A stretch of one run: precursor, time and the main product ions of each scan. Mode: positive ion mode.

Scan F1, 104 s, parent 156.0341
# MAJOR [30-100%]
80.049 108.044
# MODERATE [5-30%]
136.039 56.966 109.048 150.057 81.052 136.990
# MINOR [0-5%]
94.067 109.030 84.960 122.059 92.050 65.038 107.036

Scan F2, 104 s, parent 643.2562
# MAJOR [30-100%]
448.035 445.031 448.534
# MODERATE [5-30%]
451.035 469.056 240.025 218.041 446.038 449.038 452.040 196.058 463.036 447.021 543.190 241.030 449.542 457.035

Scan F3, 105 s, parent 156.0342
# MAJOR [30-100%]
108.045 80.050 136.040
# MODERATE [5-30%]
81.052 150.054 109.047

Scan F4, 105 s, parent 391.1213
# MAJOR [30-100%]
178.050 196.060 136.039
# MODERATE [5-30%]
197.065 179.053
# MINOR [0-5%]
108.044 137.043 110.061

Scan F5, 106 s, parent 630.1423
# MAJOR [30-100%]
240.025 415.071
# MODERATE [5-30%]
196.059 178.050 196.034 218.043 241.026 136.038 471.031 435.077
# MINOR [0-5%]
417.059 389.091 416.075 473.028

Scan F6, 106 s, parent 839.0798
# MAJOR [30-100%]
644.009 451.044 469.054
# MODERATE [5-30%]
218.042 445.031 645.014 143.070 240.024 684.053 452.047 448.534 446.036 470.056 203.089 447.038 448.049 230.043 196.060 444.029 453.047 442.056 622.014
# MINOR [0-5%]
279.145 674.064 537.108 454.046 646.010 648.062

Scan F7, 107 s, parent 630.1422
# MAJOR [30-100%]
240.025
# MODERATE [5-30%]
415.070 196.035 241.029 196.058 482.983 433.114
# MINOR [0-5%]
435.092 440.143 471.025 242.040 380.059 179.049 258.035 295.069 438.144 417.095 178.053 500.980

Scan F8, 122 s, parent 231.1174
# MAJOR [30-100%]
143.073 158.097
# MODERATE [5-30%]
130.065 168.081 156.080 167.072 154.065 144.077 118.065 115.055 157.089 142.066 131.069 91.054 117.056 146.061
# MINOR [0-5%]
84.961 155.074 170.095 129.069 128.054 196.077 159.098 169.085

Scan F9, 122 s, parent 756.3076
# MAJOR [30-100%]
298.092
# MODERATE [5-30%]
140.068 262.071 203.090 299.090 143.076 596.649 609.935 154.049 518.185

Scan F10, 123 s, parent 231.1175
# MAJOR [30-100%]
143.072 158.096 168.081 130.066 144.078
# MODERATE [5-30%]
156.081 154.066 118.063 157.089 159.100 167.074 117.058 115.054 155.071 169.087 146.060 141.068 103.054 142.066
# MINOR [0-5%]
145.083 128.061 172.076 128.048

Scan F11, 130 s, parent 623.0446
# MAJOR [30-100%]
540.006 477.989 558.017
# MODERATE [5-30%]
475.994 455.989 393.969 415.973 541.009 331.955 413.978 395.963 351.960 289.942 352.943
# MINOR [0-5%]
559.017 373.968

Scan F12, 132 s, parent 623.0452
# MAJOR [30-100%]
540.007 477.990 558.015
# MODERATE [5-30%]
475.996 455.987 413.978 393.971 415.973 331.953 541.011 478.984 351.959 125.991 457.984

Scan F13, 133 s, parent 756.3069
# MAJOR [30-100%]
316.105 298.092
# MODERATE [5-30%]
143.070 196.061 299.096 280.079 154.049 97.028 317.106 220.061 262.071 145.047 203.091 155.072 127.079 85.028
# MINOR [0-5%]
300.094 178.054 518.182 140.070 127.038 166.049

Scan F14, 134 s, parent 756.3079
# MAJOR [30-100%]
316.103 298.092
# MODERATE [5-30%]
143.071 280.080 317.104 196.060 203.090 154.049 97.028 299.095 85.029 221.102 117.055 185.081 262.070
# MINOR [0-5%]
173.078 190.049 145.048 220.058 202.049 127.038 536.192 281.083 103.041 144.074 300.097 197.065

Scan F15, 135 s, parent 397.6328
# MAJOR [30-100%]
300.097 240.077
# MODERATE [5-30%]
270.089 249.080 321.100 189.058 148.038 291.093 190.050 231.076 181.043 250.079 211.053 188.066 235.048 189.010
# MINOR [0-5%]
155.071 176.124

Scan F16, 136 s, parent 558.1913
# MAJOR [30-100%]
363.124
# MODERATE [5-30%]
364.130 321.098 303.111 558.199 375.127
# MINOR [0-5%]
328.116

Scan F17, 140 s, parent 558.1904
# MAJOR [30-100%]
363.126
# MODERATE [5-30%]
364.130 303.103 365.130
# MINOR [0-5%]
243.079 261.094 300.101

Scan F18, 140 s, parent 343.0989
# MAJOR [30-100%]
307.071
# MODERATE [5-30%]
279.076 325.082 263.081 308.077 196.041 116.070
# MINOR [0-5%]
148.040 224.033 252.056 326.093

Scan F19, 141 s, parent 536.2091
# MAJOR [30-100%]
298.092 196.060 178.050 280.083 220.060 316.101 127.039 154.049
# MODERATE [5-30%]
111.044 85.029 262.070 97.028 109.029 299.096 166.050 113.059 185.079 160.039 190.052 197.064 317.107 101.060 202.050 208.060 83.050 232.062 226.056 221.066

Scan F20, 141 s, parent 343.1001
# MAJOR [30-100%]
307.071
# MODERATE [5-30%]
279.076 325.083 263.082 308.075 280.079 251.079 297.088 235.087
# MINOR [0-5%]
264.085 196.037 224.038 148.040 278.038

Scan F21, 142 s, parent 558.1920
# MAJOR [30-100%]
363.127
# MODERATE [5-30%]
364.128
# MINOR [0-5%]
303.111 514.131 261.096

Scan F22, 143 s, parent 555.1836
# MAJOR [30-100%]
363.127
# MODERATE [5-30%]
364.129 360.116 319.064 514.154
# MINOR [0-5%]
330.102 539.183 303.106 101.071 329.072 279.088 414.842 393.130 550.257 277.080

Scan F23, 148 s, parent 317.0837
# MAJOR [30-100%]
136.039 281.055 108.045 146.024 299.067
# MODERATE [5-30%]
164.035 136.075 282.061 80.049 118.028 109.047 137.042 300.070 70.064 147.028
# MINOR [0-5%]
86.097 112.085 84.081 119.050 91.054 239.151 71.068 150.090 154.087 114.091 92.058 211.155 196.100

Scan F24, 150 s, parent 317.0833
# MAJOR [30-100%]
136.039 281.055 108.045 146.023 299.066
# MODERATE [5-30%]
282.058 164.034 118.028 80.049 300.071
# MINOR [0-5%]
239.148 283.060 136.075 109.047 147.024 70.064 137.043

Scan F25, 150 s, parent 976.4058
# MAJOR [30-100%]
298.093 518.187
# MODERATE [5-30%]
143.071 262.071 316.104 519.193 203.094 536.202 299.093 280.080 460.144 221.101 317.107 976.393 958.371 478.159 738.274 460.113
# MINOR [0-5%]
154.052 959.363 737.120 117.051 167.054 219.092 822.830

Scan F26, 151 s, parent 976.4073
# MAJOR [30-100%]
298.093 518.185
# MODERATE [5-30%]
316.103 143.069 280.083 460.145 519.187 203.092 221.097 299.095 185.085 680.238 976.394
# MINOR [0-5%]
97.028 738.289 262.069 317.109 263.068 536.204 232.061 461.144 178.050 405.139

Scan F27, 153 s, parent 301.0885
# MAJOR [30-100%]
283.070 255.081 239.084
# MODERATE [5-30%]
240.087 164.033 256.076 186.058 181.079 209.071 84.043 86.096 192.066 284.072 160.046 95.048 163.049 182.054 148.041
# MINOR [0-5%]
123.080 120.082 157.131

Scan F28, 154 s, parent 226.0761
# MAJOR [30-100%]
148.039 120.045 135.031
# MODERATE [5-30%]
92.048 80.013 121.047 115.056 149.044 107.036 153.046 183.091
# MINOR [0-5%]
168.069 132.081 166.049

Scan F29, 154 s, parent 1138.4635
# MAJOR [30-100%]
316.103 221.104 298.092 536.193
# MODERATE [5-30%]
383.157 143.070 698.246 203.091 317.104 478.155 441.196 185.079 279.142 918.351 699.249 280.086 204.097 778.279 479.160 603.250 173.080 460.151 1013.358 518.190 756.287 1120.416 196.062 262.073

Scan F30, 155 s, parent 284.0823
# MAJOR [30-100%]
148.039 120.044
# MODERATE [5-30%]
166.049 92.048 153.043
# MINOR [0-5%]
223.087 121.045 194.047 149.040

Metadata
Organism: Homo sapiens
Instrument: maXis
Preparation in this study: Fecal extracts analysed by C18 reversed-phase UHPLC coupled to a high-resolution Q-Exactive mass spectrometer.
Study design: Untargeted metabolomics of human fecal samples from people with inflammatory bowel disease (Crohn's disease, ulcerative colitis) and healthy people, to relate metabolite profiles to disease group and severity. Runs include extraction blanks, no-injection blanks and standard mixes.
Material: feces
Clinical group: ulcerative colitis
Dataset: IBD Severity Part 2 Human Samples
